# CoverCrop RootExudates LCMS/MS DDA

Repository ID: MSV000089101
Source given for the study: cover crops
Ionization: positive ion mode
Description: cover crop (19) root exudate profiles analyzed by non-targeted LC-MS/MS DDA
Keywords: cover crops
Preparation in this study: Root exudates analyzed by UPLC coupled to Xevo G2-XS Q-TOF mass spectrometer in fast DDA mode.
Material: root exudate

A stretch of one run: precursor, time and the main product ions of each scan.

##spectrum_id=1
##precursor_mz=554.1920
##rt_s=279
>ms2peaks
147.0685,297
161.0580,550
175.1149,307
176.0697,7700
176.0779,3203
190.0855,238
203.0881,229
215.0881,287
226.0619,224
232.1059,345
242.0947,253
259.1160,427
260.1046,446
275.0630,316
278.1173,248
287.1205,1348
288.1191,350
328.1876,394
336.1244,341
338.1239,319
343.1125,533
344.1157,630
345.1220,495
351.1617,229
360.1387,264
361.1401,338
404.2928,238
437.0511,394
437.1103,574
449.1688,10000
450.1752,2317
481.2262,642
492.1845,262
506.1717,440
506.1881,368
522.1944,273
$$$$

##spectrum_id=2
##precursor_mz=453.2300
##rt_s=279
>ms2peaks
98.0680,1310
123.0779,1345
144.0846,1927
151.0469,2322
169.0571,1527
193.1574,1745
197.1678,1709
199.1499,1636
209.1677,1891
233.1114,1818
242.1525,1577
243.0560,1927
273.1140,1636
275.1661,2327
276.0242,1564
283.1054,1599
288.1977,1564
295.1042,2219
306.2038,2581
307.1866,2934
331.0266,10000
335.1557,2109
336.1582,1491
392.1288,1527
395.1693,1560
395.1881,1483
401.1849,1491
408.2324,2762
411.3105,1818
417.2319,1709
418.2233,1818
435.2373,2072
435.2534,2001
436.1826,2510
436.2477,3781
436.2666,1454
$$$$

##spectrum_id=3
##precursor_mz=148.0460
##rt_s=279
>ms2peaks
67.0403,1167
77.0370,2043
77.0423,1075
78.0509,1556
79.0437,2600
82.0606,486
89.0369,1582
90.0374,561
90.0422,1028
91.0524,3293
91.0579,1670
92.0610,656
93.0656,608
102.0147,511
103.1281,900
104.0334,1993
104.0493,6362
104.0603,1587
105.0310,608
105.0565,5728
105.0646,2827
106.0610,632
106.0681,1118
115.0571,608
116.0418,762
116.0528,4302
117.0573,10000
118.0638,656
119.0900,705
121.0710,559
131.0955,900
132.0381,559
132.0816,583
133.0467,3201
133.0530,3918
133.0599,1536
$$$$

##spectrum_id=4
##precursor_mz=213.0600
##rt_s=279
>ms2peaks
91.0512,1109
95.0405,959
105.0726,1109
127.0545,1829
128.0555,1139
128.0646,1019
129.0663,1139
131.9348,1438
139.0259,1438
141.0706,1367
142.0755,1199
143.0833,1229
144.0566,4058
144.0844,2031
148.1217,1259
152.0649,1642
157.0644,1349
159.0966,2098
165.0654,1289
165.0771,1918
167.0720,1708
168.0815,1888
169.0603,1469
169.0740,899
170.0770,10000
171.0790,2488
172.1014,1109
183.0826,1738
184.1032,899
185.1040,3943
195.0782,2205
197.1077,1918
198.0731,1368
198.0812,1158
198.0962,989
205.0937,1229
$$$$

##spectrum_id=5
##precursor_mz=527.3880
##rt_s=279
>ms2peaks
102.0579,2375
127.0290,4314
130.0567,3500
131.0843,2438
145.0455,3062
173.1306,2188
184.0726,3814
202.0951,2562
207.0670,3939
212.1618,2438
215.0845,6375
215.0990,2938
223.1035,2460
238.0946,3564
240.0607,2812
257.0874,10000
265.2291,5689
273.1231,2250
282.2000,2500
311.1688,3564
318.1338,2375
325.1731,3439
341.1965,2750
362.1776,2500
376.1490,2562
393.2133,5064
399.0444,4500
414.1126,2375
426.1498,2375
440.1521,3125
454.8634,2250
459.6692,2438
469.1484,3875
481.2455,4189
482.2241,2875
509.4136,7615
$$$$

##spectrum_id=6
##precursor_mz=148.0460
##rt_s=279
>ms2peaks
63.0294,603
65.0423,905
77.0379,503
78.0478,1685
79.0522,528
89.0324,729
89.0380,1709
90.0386,654
90.0562,854
91.0486,525
91.0552,1737
104.0481,5435
104.0544,2776
104.0586,1191
105.0407,2438
105.0511,1635
105.0592,5103
106.0572,479
106.0621,901
106.0677,503
107.0457,553
108.0528,603
108.0899,679
109.0635,528
115.0534,1207
116.0504,5454
117.0561,10000
118.0589,654
118.0642,679
120.0748,553
121.0686,5205
132.0170,478
133.0472,3489
133.0546,3945
133.0609,2308
146.0957,603
$$$$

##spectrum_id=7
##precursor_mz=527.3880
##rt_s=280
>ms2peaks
86.0980,3397
100.1171,2568
135.0823,3020
168.0788,3550
173.0891,2794
179.0548,3323
197.0794,2718
198.0626,4379
207.0608,2870
210.1459,3171
215.0786,2609
215.0916,4029
225.1670,3850
228.0351,4229
233.1104,2794
245.0124,2870
247.0853,5135
250.1511,5135
257.0805,7134
257.0976,10000
258.0926,4604
265.2252,4303
285.1509,3097
296.1167,2870
301.0864,3219
312.1140,4756
323.1897,2718
346.1217,4336
366.0993,2944
395.2308,3247
449.2459,3247
471.2073,3397
481.2406,2944
483.1860,3020
509.4105,9721
511.2441,3550
$$$$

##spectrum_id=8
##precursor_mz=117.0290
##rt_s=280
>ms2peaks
58.0644,231
58.0683,399
63.0247,292
77.0355,1049
77.0425,1500
89.0396,10000
90.0470,2988
91.0516,410
91.0589,340
115.0542,753
$$$$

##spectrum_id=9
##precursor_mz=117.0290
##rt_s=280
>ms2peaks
56.9605,283
58.0665,249
63.0226,424
65.0398,538
77.0395,1868
89.0387,10000
90.0456,4282
91.0541,1534
115.0560,1033
$$$$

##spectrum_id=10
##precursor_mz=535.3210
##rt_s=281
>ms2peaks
127.0447,5822
136.0722,4331
137.0693,9703
145.1027,7765
147.1129,5074
166.0708,7017
179.0365,4480
184.0777,4331
198.1899,5822
207.1150,5525
214.0458,7914
226.1654,5525
231.0806,5074
247.1234,4180
265.0090,4331
288.0278,7165
296.1139,8513
310.1832,4094
316.2098,5822
343.1952,7765
352.1378,4926
352.2003,5822
373.1772,4331
389.1337,6571
389.3140,10000
427.1061,4180
433.7745,7765
436.2967,4180
450.2273,4628
454.2868,5074
456.2321,7314
459.7049,5822
518.3522,9405
518.3727,4628
521.7770,6868
531.3459,4926
$$$$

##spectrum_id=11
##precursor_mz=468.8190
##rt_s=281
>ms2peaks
100.1159,1259
114.0881,4177
114.0940,10000
123.0866,1053
131.0904,2083
137.0689,1373
210.1488,2678
210.1619,1213
220.1825,1075
223.1473,1327
227.1779,3730
244.2031,1395
244.2128,2379
247.1897,1946
268.2138,2380
275.2038,1167
275.2186,1327
276.7245,1740
283.7276,2139
292.0983,1533
293.1667,1121
323.2268,1285
323.2468,1409
324.7588,1671
326.2869,1396
329.1610,1259
340.8195,2542
360.1188,1899
369.2394,1213
370.1444,1236
381.2953,1144
397.2072,1740
436.3140,1510
441.3857,1305
451.2463,1213
453.3407,1305
$$$$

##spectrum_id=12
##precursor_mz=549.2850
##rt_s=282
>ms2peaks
113.0231,3056
114.0534,6017
184.0650,2852
195.1156,3517
214.0657,3889
219.1178,2870
220.1801,3797
229.1269,2870
260.1771,3889
261.1212,7595
263.1750,10000
306.1138,3426
309.1003,5277
313.1045,3889
313.1379,6389
315.1000,3426
326.1452,3889
328.1859,2686
337.1422,6574
337.1851,5649
343.0432,3240
345.1996,4814
358.0829,3611
390.1947,3056
394.2294,8057
408.2308,5554
409.2465,5554
417.0997,4537
425.1884,2963
425.3104,4166
426.1096,7314
431.1208,3426
439.1698,5649
451.0901,2777
502.2358,7405
532.2384,2963
$$$$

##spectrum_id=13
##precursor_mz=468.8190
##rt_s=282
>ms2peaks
114.0892,6392
114.0972,10000
128.1062,1907
131.1148,1400
144.0890,3132
177.1245,1821
209.1652,4697
212.1744,1561
213.1976,1281
227.1782,5435
228.1679,1936
243.1726,1310
244.1730,1652
255.0756,1765
267.1697,1366
268.2112,1821
275.2048,1736
282.1914,1594
283.2201,1537
283.7148,2646
291.1707,1594
317.0689,1566
322.2515,1423
323.2327,2590
324.7489,1879
340.2238,2021
341.2579,1338
396.8012,2078
425.2337,1622
436.3505,2334
437.3268,1338
451.1972,1736
452.1485,1481
453.3423,1366
453.3600,1660
454.3373,1793
$$$$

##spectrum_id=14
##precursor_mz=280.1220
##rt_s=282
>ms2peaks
55.0554,277
97.0688,240
110.1006,337
121.0667,427
121.1017,329
124.0697,292
132.0420,329
138.0879,359
139.0779,240
141.0534,801
148.0752,5068
148.0827,1896
163.0361,314
163.1144,322
165.0937,224
166.0872,10000
167.0845,418
168.0734,292
174.0560,232
175.1166,337
177.0251,374
177.1012,307
183.0755,255
186.0927,292
198.1216,457
199.0922,1819
201.0426,1017
201.0518,772
201.1872,229
202.0291,464
202.0502,2028
203.0539,314
209.1058,284
235.0853,382
262.0548,247
262.1426,636
$$$$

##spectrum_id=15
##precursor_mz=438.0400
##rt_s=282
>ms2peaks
97.0326,1086
111.0828,550
112.1112,536
141.0506,880
151.0919,632
162.0512,619
168.0376,840
168.0461,580
169.0464,5819
169.0559,3375
194.1324,605
201.1096,619
209.0453,660
214.0519,10000
215.0627,1594
215.1332,591
228.1330,536
228.1454,563
236.0959,715
241.0675,577
256.0549,861
256.0642,734
265.1380,797
270.0812,1279
271.0828,935
302.2356,729
314.1000,2477
315.8508,715
331.1932,1691
335.1711,729
342.1000,963
358.0898,2911
359.0994,825
388.1429,825
392.7312,811
421.2313,1539
$$$$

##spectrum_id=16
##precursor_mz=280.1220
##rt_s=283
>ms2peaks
83.0906,1264
103.0567,927
108.0865,1538
109.0649,1348
117.0701,990
119.0658,1011
120.0923,1074
123.0859,1159
131.0855,843
137.0955,1095
141.0426,990
141.0576,969
146.0672,1032
148.0773,8743
149.0784,1011
150.0572,885
152.0735,863
156.0910,1142
166.0856,9717
166.0935,10000
167.0893,1613
173.0570,1116
180.1043,1032
191.1166,863
192.1233,927
199.0843,2749
199.0943,4241
200.0734,4380
201.0474,3985
201.0564,4776
202.0453,1235
202.0562,1196
222.0858,1390
235.1351,927
262.0953,1179
264.1078,905
$$$$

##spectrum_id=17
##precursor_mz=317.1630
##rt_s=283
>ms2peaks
81.0758,1047
82.0746,843
91.0636,1018
98.0958,989
100.1160,902
105.0745,2007
114.0937,1004
114.0991,2189
115.0963,2472
121.0352,1426
128.0456,2298
134.1065,2036
136.0396,1251
139.0953,1163
146.0588,10000
146.0675,6895
147.1022,1076
160.0823,1251
163.0809,873
182.0767,814
184.0852,902
189.0907,1309
190.1275,814
200.0654,1464
203.1244,843
242.1443,1105
257.0739,1454
261.1318,1426
263.1694,873
271.0603,1309
274.1922,843
274.2304,1076
277.0834,814
277.1537,931
299.1316,1047
299.2228,902
$$$$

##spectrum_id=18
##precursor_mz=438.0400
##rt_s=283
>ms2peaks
100.1177,804
105.0706,679
109.0703,651
114.0950,554
146.1017,928
161.0955,679
164.1241,596
168.0449,2189
169.0474,8084
173.1030,609
207.0632,720
214.0492,10000
215.0478,1981
222.1555,720
227.0537,596
234.1565,637
247.0817,1080
256.0530,3209
256.0669,2347
259.1477,1067
260.0339,637
271.0858,2091
276.7349,568
287.1512,998
295.1174,734
304.1174,568
323.2572,609
342.0895,2399
351.2438,568
358.0909,5479
359.1027,749
376.1854,1025
393.1997,776
403.1035,679
420.3201,720
421.2023,915
$$$$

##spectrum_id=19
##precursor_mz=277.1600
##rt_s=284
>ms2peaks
81.0748,375
95.0228,2078
95.0278,1467
113.0386,693
162.0999,217
166.0715,290
177.1025,10000
178.1045,947
191.0828,223
195.1088,497
201.0473,656
201.0581,259
232.1982,220
234.0858,235
$$$$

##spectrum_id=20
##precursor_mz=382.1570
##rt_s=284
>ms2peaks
85.0453,3631
100.1117,5207
100.1242,5888
109.0716,3550
121.1128,6853
138.0654,3550
152.0450,3308
155.1084,3631
160.0870,3470
161.1068,10000
173.0396,3793
184.0708,3470
186.0741,3147
196.1684,4112
215.0976,3228
221.1089,3147
229.1254,4597
235.0695,3470
251.0590,5403
251.1137,4435
261.1251,4839
263.0675,9112
265.2021,3550
266.1886,4435
294.0979,4677
300.1290,3262
308.0635,3228
322.0865,5565
323.0816,4919
323.2073,4032
324.1735,8951
340.0939,5565
350.0855,3692
353.0693,3631
355.1301,5646
365.1873,9193
$$$$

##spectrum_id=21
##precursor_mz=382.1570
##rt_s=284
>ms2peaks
84.0839,3252
124.0389,3577
137.1143,4634
145.0122,4473
147.0799,5933
163.1091,3088
183.1547,10000
191.1700,3416
195.0970,3008
198.1256,3994
204.0910,3008
208.1664,4146
212.1097,3496
235.0741,3088
235.0910,3740
239.0793,3088
249.0677,3984
250.1107,2927
263.0749,4504
267.1183,3738
272.1360,2847
280.0698,3252
282.1480,6099
300.1173,6660
308.0715,3901
311.6995,3821
318.0534,3740
324.1844,3740
325.1488,3577
338.0566,3416
347.2350,3088
351.0845,5762
351.0981,3660
364.1896,3821
364.3006,2927
368.0963,3333
$$$$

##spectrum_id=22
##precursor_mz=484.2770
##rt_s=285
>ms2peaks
105.0689,2578
110.0722,2141
114.0919,2360
130.0656,1661
136.0715,1442
147.0784,1879
156.0792,2385
183.1062,1485
183.1224,1879
235.1303,1442
265.8524,1879
279.1264,1529
293.2140,2491
314.2878,1442
326.2146,1747
340.1477,2053
353.7716,5461
355.1767,2053
357.0865,2141
364.0901,2184
374.1148,1966
377.2528,2053
387.1983,2184
389.8232,2141
393.0769,2928
438.2937,2839
439.0547,2752
439.3044,2709
440.3232,1835
449.2110,2229
453.1630,2184
466.2032,2795
466.2317,1898
466.2887,10000
467.2463,6902
467.2941,4239
$$$$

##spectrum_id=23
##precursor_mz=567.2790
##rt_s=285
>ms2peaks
91.0574,3334
131.0690,2728
160.0723,4582
160.0798,3233
184.0731,4244
185.1127,7174
190.1680,3535
195.1403,3032
201.0990,2828
209.1227,4041
218.0502,4750
229.1060,3436
242.0066,3131
263.1097,3032
267.0742,3032
297.1261,2828
320.0961,2930
367.2473,3738
375.1507,10000
386.2597,2828
397.1974,3233
404.0869,6366
406.2174,4244
415.7371,3738
422.1464,3637
450.8576,2828
464.1173,3436
479.1893,3436
502.9050,3535
504.5034,3032
522.1851,3637
549.2697,8081
550.1454,2930
550.1990,5456
550.3488,3840
559.2360,2828
$$$$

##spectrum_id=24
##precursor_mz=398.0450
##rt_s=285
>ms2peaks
85.0464,669
96.0784,431
96.0855,385
110.0911,431
112.1188,726
114.0870,504
115.1099,559
119.0493,612
124.0761,408
132.0464,850
136.0631,442
141.1095,612
146.0599,2279
165.0989,408
169.0530,499
173.0785,406
173.0842,909
174.0533,10000
174.0640,2722
194.0519,385
194.2056,681
199.1530,590
200.0965,612
207.1015,374
209.1744,1100
220.0755,442
233.0256,1282
237.1077,408
245.1309,453
252.1632,488
260.1944,442
264.0315,374
281.0875,544
348.1798,397
353.1818,930
380.1213,624
$$$$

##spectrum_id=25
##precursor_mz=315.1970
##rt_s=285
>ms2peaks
69.0739,295
79.0537,333
80.0630,552
94.0778,589
103.0503,672
103.0573,769
104.0578,802
107.0514,1029
112.0456,446
114.0933,10000
120.0798,303
121.0672,356
121.0884,335
123.0791,303
138.1284,303
139.1132,288
149.0587,318
150.0875,288
157.0331,424
166.0799,592
166.0893,892
166.1227,941
167.0875,825
167.1012,530
169.0848,515
172.1132,643
182.0964,394
196.1747,325
198.1415,356
216.0758,356
226.0510,356
234.1489,310
269.1772,348
270.1365,363
271.0251,378
275.0859,314
$$$$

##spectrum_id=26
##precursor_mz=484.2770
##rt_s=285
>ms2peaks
70.0670,1295
81.0329,1789
91.0518,1326
110.0696,2961
114.0997,1234
133.0287,1419
139.0782,1234
143.0663,1419
156.0749,4536
156.0848,1262
162.1109,1111
175.1243,1912
180.0838,1820
215.0792,1511
217.0886,1481
234.1537,1481
235.0800,1111
241.1996,2097
243.1387,1973
245.0868,1419
256.0349,1203
301.1676,1203
308.0902,2005
311.1920,1727
332.1196,1820
338.2401,1665
343.1483,1696
349.0971,1234
401.2208,2838
438.2910,10000
438.3096,2277
439.2991,3546
466.2155,1604
466.2914,3379
466.3311,1634
467.2903,1855
$$$$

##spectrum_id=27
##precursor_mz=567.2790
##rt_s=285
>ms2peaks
116.0678,3120
123.1193,3871
128.0714,3442
129.0500,4410
137.1023,3551
141.0944,4303
141.1190,3551
151.0517,6240
162.0548,3334
175.0444,3012
175.1137,3149
208.0927,5270
237.1113,3334
239.1427,4626
255.1716,3226
284.1746,3979
304.6692,9144
314.2450,10000
324.7525,3012
389.7960,9144
389.8149,4949
390.3191,3871
403.0637,4626
404.1979,4195
405.2054,4626
425.2977,5270
448.2177,3656
469.1050,6024
477.3416,4410
506.1912,3334
523.2610,3012
527.3275,3871
535.2188,5054
550.2963,7419
558.5802,3012
558.8301,3226
$$$$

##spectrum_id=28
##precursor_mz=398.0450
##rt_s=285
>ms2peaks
112.1157,283
114.0953,487
123.0830,263
136.1120,243
141.1211,236
145.0318,222
146.0591,1443
155.0979,236
159.1151,270
162.1197,276
167.1068,229
172.1821,283
174.0561,10000
187.0515,222
188.0932,216
198.0721,256
207.0787,263
210.1398,222
212.1278,283
213.0729,303
215.0521,681
221.1935,229
233.1137,276
240.1776,236
264.0406,229
271.1647,222
276.1405,243
277.0565,465
279.1494,290
316.1664,438
322.2496,290
323.2271,263
331.1055,229
335.2552,303
341.1699,243
353.2368,357
$$$$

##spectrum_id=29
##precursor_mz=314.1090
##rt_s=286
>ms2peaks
77.0378,750
79.0548,967
79.0588,370
91.0605,250
96.0871,286
97.0716,222
100.1138,343
103.0551,10000
105.0375,479
105.0683,820
107.0509,4238
109.0666,257
114.0906,293
114.0950,568
131.0493,4624
138.0868,286
143.0359,314
147.1171,257
148.0746,850
149.0695,417
166.0869,7285
167.0854,356
171.1091,372
175.0993,264
183.0810,264
185.0617,307
211.0501,523
211.0913,364
212.0637,229
227.1240,300
232.1281,314
232.1382,413
237.0625,243
242.0764,314
259.1705,257
287.1520,222
$$$$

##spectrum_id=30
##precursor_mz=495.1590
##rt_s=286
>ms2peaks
58.0705,4932
88.0507,4932
114.0906,5891
130.0684,7397
144.0683,4383
152.0649,6691
181.0798,5342
186.0405,4383
207.0733,6163
210.1572,5755
215.0499,6299
247.1059,4522
261.0708,8766
267.1109,5342
290.7061,6712
302.1203,7674
302.1457,5068
311.0821,5614
311.1039,4522
316.1480,4247
328.1603,5068
333.1565,8082
339.1224,4247
368.2817,4247
374.2283,6299
383.1611,8217
395.2486,6027
402.3874,4522
423.2386,6440
433.2949,10000
450.2409,6027
453.3580,4522
455.1471,5068
477.2248,8751
477.2612,4383
479.2421,7533
$$$$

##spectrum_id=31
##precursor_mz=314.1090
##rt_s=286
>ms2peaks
77.0390,801
77.0443,716
79.0536,957
93.0725,1077
95.0861,553
103.0535,8999
103.0609,3840
104.1098,523
107.0447,1581
107.0543,2681
114.0930,643
131.0508,5073
134.0931,732
134.1141,807
146.0586,1345
146.1232,852
148.0783,2139
149.0764,493
150.9399,493
151.0791,822
162.0512,568
162.0607,508
166.0855,10000
166.0977,1512
167.1041,1181
198.0994,762
199.1444,538
208.0556,493
209.1357,598
211.0879,673
212.1154,1367
237.0442,553
254.1532,508
270.1039,583
296.1950,897
298.1871,598
$$$$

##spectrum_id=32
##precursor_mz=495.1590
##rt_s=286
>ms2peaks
86.1015,4895
115.1262,3852
126.0441,4062
150.0943,3852
167.0891,4271
170.0703,4166
180.0493,4062
184.0843,5726
195.1193,3542
204.1514,5311
208.1419,3852
229.1079,6249
251.1389,4791
260.1517,4062
260.1816,3748
275.0936,3957
291.1524,3646
294.1010,4062
305.1005,10000
307.1461,7083
312.2030,3748
321.9493,4895
342.2036,4271
352.1895,4372
362.1549,5625
363.2449,7292
368.2274,4791
394.1814,4477
405.2247,5102
430.2831,6978
433.0920,3542
437.2313,4062
451.1919,5206
463.1531,4372
477.2513,4062
479.2156,8849
$$$$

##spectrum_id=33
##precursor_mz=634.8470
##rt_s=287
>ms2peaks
122.0349,2329
176.1030,1658
183.1561,2017
201.0383,1837
211.1462,10000
211.1602,2502
211.9889,1569
271.1208,1837
289.0865,2688
291.1943,1613
316.1876,2866
366.2095,2732
387.7505,2106
388.9069,1658
406.7490,1837
409.1608,1881
413.7558,3003
419.2571,1971
422.2366,1792
428.2393,1792
459.1906,2778
462.1062,1792
477.2641,2756
494.0459,2554
511.8047,1926
525.8044,5688
555.2966,1881
583.3422,2554
594.3550,3628
616.3344,2285
617.2512,1837
617.3531,1971
618.2222,1837
621.9159,2778
$$$$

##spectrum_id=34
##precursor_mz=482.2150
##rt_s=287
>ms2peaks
81.0715,1095
88.0375,2881
98.0977,1095
105.0724,1815
109.0265,1854
127.0426,1296
134.0343,1103
134.0415,2378
134.0554,1599
145.0499,10000
146.0592,1383
152.1032,1152
156.1005,6396
173.1026,1181
176.0579,1729
198.1078,1268
202.0308,1296
214.1091,2218
216.1243,8193
217.1242,1815
243.1626,1930
253.0428,1412
256.0952,1296
258.1402,1459
258.1493,1221
259.2095,1326
260.0777,2896
324.1401,3401
337.0670,2449
342.1462,5156
343.1436,1354
360.1627,4053
420.1700,1152
424.2925,1296
442.0947,1556
464.3160,1296
$$$$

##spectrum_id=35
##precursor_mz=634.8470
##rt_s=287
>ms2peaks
130.0484,3214
133.0951,3073
155.1044,2934
183.1455,3563
211.1443,4734
211.1548,3300
212.1105,3284
231.1720,2934
241.1646,5657
249.0585,3003
288.1491,3003
316.1935,10000
336.1544,3003
426.2071,3073
445.6878,3841
470.2567,2934
476.3213,4122
477.2896,4749
491.2066,3073
517.2960,4193
525.7942,3073
529.3127,4749
532.3322,3633
542.2224,3422
552.2928,4330
562.9184,2794
567.3076,4890
610.3683,3422
616.2708,3771
618.2476,3352
$$$$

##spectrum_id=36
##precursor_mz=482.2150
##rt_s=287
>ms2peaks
101.0697,1218
105.0358,1159
105.0798,1396
109.0263,1716
116.0301,1159
116.0771,1337
134.0463,4338
136.0440,1426
139.0583,1188
143.0448,1575
145.0500,5410
149.0297,1188
156.0811,1188
156.1040,10000
187.0572,1396
216.1078,1159
216.1256,6538
237.1127,1693
258.1346,1693
260.0752,3201
260.0836,1260
267.0756,1724
270.1464,1545
282.1386,1575
295.2079,1248
321.1380,1545
324.1459,1248
342.1534,4971
342.1746,1248
360.1689,2496
369.1811,1278
423.2062,1278
423.2399,1254
465.2494,1782
465.3314,2615
482.2128,1367
$$$$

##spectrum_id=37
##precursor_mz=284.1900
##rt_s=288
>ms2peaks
72.0793,1748
91.0548,1139
93.0603,1392
98.0923,1209
98.0970,3000
101.0619,1171
109.1029,1993
112.1108,2773
112.1185,2666
117.0773,1328
118.0899,1455
120.0919,1171
121.0986,1234
123.0782,1328
123.1148,2656
123.1244,1355
132.0835,1234
133.1038,1455
136.1192,1328
144.0882,1455
144.1015,10000
152.0540,1202
153.1153,1328
166.1623,1234
174.0713,1139
202.0743,1418
202.0884,2094
202.1237,1360
202.1293,2585
220.1436,2024
220.2055,1360
238.2135,3716
238.2224,2578
266.2098,2024
267.0846,1945
267.0945,1187
$$$$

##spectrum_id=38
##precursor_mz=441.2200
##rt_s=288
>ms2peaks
99.0831,3001
104.1056,8640
110.0710,2727
114.0915,9456
123.0827,3182
142.1246,3908
155.1118,2727
183.1497,3454
184.0786,6032
215.0770,3182
227.1717,3981
227.1822,9111
239.1961,3001
241.1894,4091
247.0694,10000
248.1828,8454
250.1817,3091
251.0466,3182
253.0483,4273
254.1350,3636
258.2331,3729
275.1729,4184
284.2042,2910
291.1694,3001
291.2180,2910
300.0900,4273
312.2172,6274
312.2835,4638
316.2318,2819
319.1955,2727
340.2670,3908
370.2541,3819
382.7442,3454
399.7811,2910
406.1704,3421
406.2467,4728
$$$$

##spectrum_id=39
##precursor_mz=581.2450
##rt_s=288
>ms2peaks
71.0682,5000
127.0456,5377
131.0638,6126
160.0782,5377
162.0548,7500
224.0859,4803
249.1283,3750
293.1231,4125
305.1096,5377
315.0794,3500
316.1777,4125
327.2215,3500
336.0900,7123
342.1498,6250
346.6904,3750
356.2342,3750
358.0590,3500
395.1073,6126
395.2779,4251
408.6644,4876
408.7180,5000
414.2049,3750
430.1770,4000
448.2276,3500
449.0934,3626
453.3424,5000
455.0975,5377
478.2055,4251
478.2903,5248
479.1422,3626
479.1959,3626
534.2041,10000
540.1645,6126
555.3145,4125
562.4138,8750
571.2637,4000
$$$$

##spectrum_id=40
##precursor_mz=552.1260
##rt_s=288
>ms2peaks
99.0859,2776
137.0238,3184
160.0720,3103
160.0796,10000
167.1145,2939
173.1294,3756
218.1618,2531
226.0660,2776
230.0495,4244
241.1545,3511
264.1359,3265
283.1010,4327
286.0678,3511
317.2027,3103
330.3053,5798
334.1404,5713
357.6584,2695
358.0872,3348
361.0832,3756
368.6506,5143
370.2990,3919
371.2668,3675
374.2248,3592
408.2821,7637
410.1520,2531
411.1910,3428
421.1927,3428
461.2310,3265
464.1999,5224
473.0906,3184
480.6896,5713
498.2292,3184
527.1925,4816
532.6702,3675
$$$$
